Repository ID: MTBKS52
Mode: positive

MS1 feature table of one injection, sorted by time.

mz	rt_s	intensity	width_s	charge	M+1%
548.515	930	3.8e1	12	-	-
567.562	930	1.9e1	3	-	-
498.483	930	1.9e1	4	-	-
482.469	930	2.1e1	7	-	-
638.660	930	1.9e1	6	-	-
302.898	930	1.7e1	4	-	-
499.501	930	1.3e1	5	-	-
678.695	930	1.0e1	4	-	-
282.217	930	4.1e0	4	-	-
537.512	931	2.3e1	6	-	-
546.491	931	2.3e1	8	-	-
628.591	931	1.4e1	5	-	-
113.516	931	1.1e1	4	-	-
717.196	931	6.4e0	3	-	-
660.625	931	2.4e1	8	-	-
112.971	931	1.3e1	3	-	-
453.788	932	2.9e1	15	-	-
494.467	932	1.5e1	7	-	-
341.910	932	1.3e1	5	-	-
102.508	932	1.1e1	4	-	-
149.029	932	1.1e1	9	-	-
648.649	932	2.3e1	6	-	-
507.471	932	1.0e1	3	-	-
615.557	933	1.3e1	3	-	-
523.497	933	1.2e1	8	-	-
113.966	933	2.8e1	25	-	-
117.963	933	1.7e1	4	-	-
413.267	933	1.3e1	5	-	-
643.612	933	7.1e0	4	-	-
183.967	934	2.2e1	3	-	-
674.647	934	1.5e1	3	-	-
561.512	934	1.4e1	4	-	-
521.475	934	9.1e0	10	-	-
146.980	934	3.5e1	4	-	-
564.540	934	3.1e1	3	-	-
284.914	934	3.0e1	6	-	-
165.990	934	2.6e1	4	-	-
591.561	934	1.8e1	10	-	-
689.668	934	9.1e0	4	-	-
524.514	935	3.4e1	7	-	-
616.561	935	2.8e1	4	-	-
567.560	935	1.8e1	4	-	-
313.906	935	1.6e1	5	-	-
729.686	935	5.1e0	5	-	-
608.612	935	3.0e1	8	-	-
568.583	935	2.8e1	8	-	-
241.887	935	2.2e1	17	-	-
302.903	935	1.3e1	8	-	-
682.635	935	1.2e1	4	-	-
509.496	935	8.1e0	4	-	-
638.640	936	2.7e1	4	-	-
103.958	936	1.9e1	18	-	-
546.516	936	1.8e1	6	-	-
109.521	936	1.7e1	2	-	-
556.582	936	1.4e1	7	-	-
178.996	936	9.1e0	4	-	-
215.899	936	7.1e0	5	-	-
577.563	936	2.1e1	3	-	-
662.669	936	1.6e1	6	-	-
700.673	936	1.2e1	6	1	42
124.965	936	9.1e0	5	-	-
172.992	936	9.1e0	6	-	-
496.477	937	2.0e1	4	-	-
621.618	937	1.7e1	5	-	-
156.994	937	1.6e1	4	-	-
545.501	937	9.2e0	4	-	-
580.574	937	3.5e1	2	-	-
596.610	937	3.1e1	5	-	-
632.609	937	2.6e1	10	1	65
286.913	937	2.0e1	4	-	-
927.231	937	2.0e1	8	-	-
599.509	937	7.1e0	4	-	-
628.583	938	2.1e1	4	-	-
574.534	938	2.7e1	5	-	-
165.987	938	2.2e1	5	-	-
569.585	938	1.7e1	4	-	-
145.959	939	3.0e1	5	-	-
621.604	939	1.8e1	5	-	-
663.652	939	1.4e1	4	-	-
163.996	939	7.1e0	6	-	-
604.569	939	3.0e1	4	-	-
540.543	939	2.6e1	3	-	-
549.507	939	1.9e1	3	-	-
480.452	939	1.1e1	3	-	-
286.902	940	2.3e1	4	-	-
532.479	940	1.9e1	4	-	-
217.112	940	1.2e1	6	-	-
146.983	940	3.5e1	12	-	-
101.009	940	2.8e1	17	-	-
688.671	940	2.3e1	7	-	-
560.529	940	2.1e1	5	-	-
498.502	940	2.1e1	5	-	-
482.472	940	1.9e1	4	-	-
646.638	941	3.3e1	4	-	-
508.497	941	2.3e1	6	-	-
609.613	941	1.8e1	4	-	-
642.590	941	1.7e1	4	-	-
597.600	941	1.3e1	4	-	-
245.883	941	3.5e1	12	-	-
666.663	941	1.7e1	5	-	-
558.483	941	1.3e1	4	-	-
726.671	941	1.0e1	7	-	-
680.664	942	1.2e1	6	-	-
704.699	942	1.1e1	4	-	-
534.498	942	2.2e1	6	-	-
525.516	942	1.5e1	6	-	-
273.259	942	1.5e1	5	-	-
533.500	942	1.0e1	4	-	-
620.603	943	3.8e1	12	-	-
841.508	943	3.5e1	5	-	-
101.506	943	2.5e1	8	-	-
927.251	943	2.2e1	6	-	-
142.995	943	2.1e1	3	-	-
568.579	943	3.4e1	6	-	-
602.576	943	3.2e1	5	-	-
512.531	943	1.9e1	6	-	-
595.600	943	1.8e1	8	-	-
613.512	943	7.3e0	4	-	-
522.498	944	3.1e1	11	-	-
540.550	944	3.1e1	6	-	-
115.965	944	2.8e1	8	-	-
553.552	944	2.1e1	8	-	-
494.811	944	1.4e1	5	-	-
149.026	944	1.1e1	3	-	-
681.693	944	1.0e1	4	-	-
571.446	944	9.1e0	5	-	-
685.637	944	8.1e0	4	-	-
659.628	944	8.1e0	3	-	-
648.641	944	2.7e1	8	-	-
565.556	944	2.4e1	2	-	-
539.528	944	2.1e1	3	-	-
644.618	944	2.0e1	6	-	-
577.565	944	1.9e1	7	-	-
546.504	945	2.6e1	7	-	-
453.783	945	2.5e1	4	-	-
841.525	945	2.3e1	5	-	-
241.890	945	1.9e1	3	-	-
649.650	945	1.8e1	8	-	-
597.609	945	1.3e1	3	-	-
569.585	945	1.3e1	4	-	-
559.488	945	1.0e1	5	-	-
622.624	945	3.6e1	18	-	-
102.130	945	2.0e1	6	-	-
102.088	945	1.5e1	5	-	-
576.542	946	3.9e1	15	-	-
548.512	946	3.7e1	7	-	-
662.671	946	2.6e1	7	-	-
715.187	946	1.7e1	5	-	-
112.087	946	1.2e1	8	-	-
534.495	946	2.9e1	10	-	-
648.649	946	2.8e1	6	-	-
646.625	946	2.6e1	4	-	-
138.977	946	1.5e1	5	-	-
651.614	946	1.4e1	6	-	-
112.961	946	9.1e0	6	-	-
624.630	947	3.4e1	14	-	-
588.552	947	3.2e1	19	-	-
586.533	947	2.2e1	6	-	-
551.536	947	2.1e1	4	-	-
635.627	947	1.6e1	6	-	-
407.328	947	1.6e1	5	-	-
244.890	947	1.2e1	3	-	-
695.711	947	7.1e0	5	-	-
574.537	947	3.1e1	5	-	-
142.989	947	2.7e1	6	-	-
630.598	947	2.2e1	7	-	-
666.660	947	1.9e1	3	-	-
609.621	947	1.9e1	9	-	-
549.504	947	1.8e1	4	-	-
513.495	947	1.3e1	3	-	-
288.902	947	5.1e0	4	-	-
562.523	948	3.3e1	5	-	-
634.632	948	3.2e1	3	-	-
165.992	948	2.3e1	7	-	-
158.958	948	1.3e1	3	-	-
286.901	948	1.3e1	8	-	-
677.669	948	1.1e1	4	-	-
671.634	948	9.3e0	4	-	-
215.127	948	9.1e0	5	-	-
167.986	948	8.1e0	8	-	-
136.028	948	1.8e1	6	-	-
109.518	948	1.0e1	9	-	-
568.591	949	3.9e1	4	-	-
662.650	949	3.4e1	5	-	-
602.556	949	3.1e1	7	-	-
605.583	949	2.0e1	10	-	-
282.911	949	6.1e0	6	-	-
102.126	949	2.4e1	16	-	-
693.701	949	9.1e0	3	-	-
639.160	949	8.1e0	9	-	-
567.568	950	2.6e1	5	-	-
512.517	950	2.2e1	8	-	-
593.593	950	1.7e1	5	-	-
927.229	950	1.6e1	3	-	-
668.597	950	9.1e0	4	-	-
591.568	950	2.6e1	7	-	-
644.594	950	2.3e1	5	-	-
535.505	950	1.4e1	4	-	-
146.979	951	3.5e1	6	-	-
630.596	951	2.6e1	9	-	-
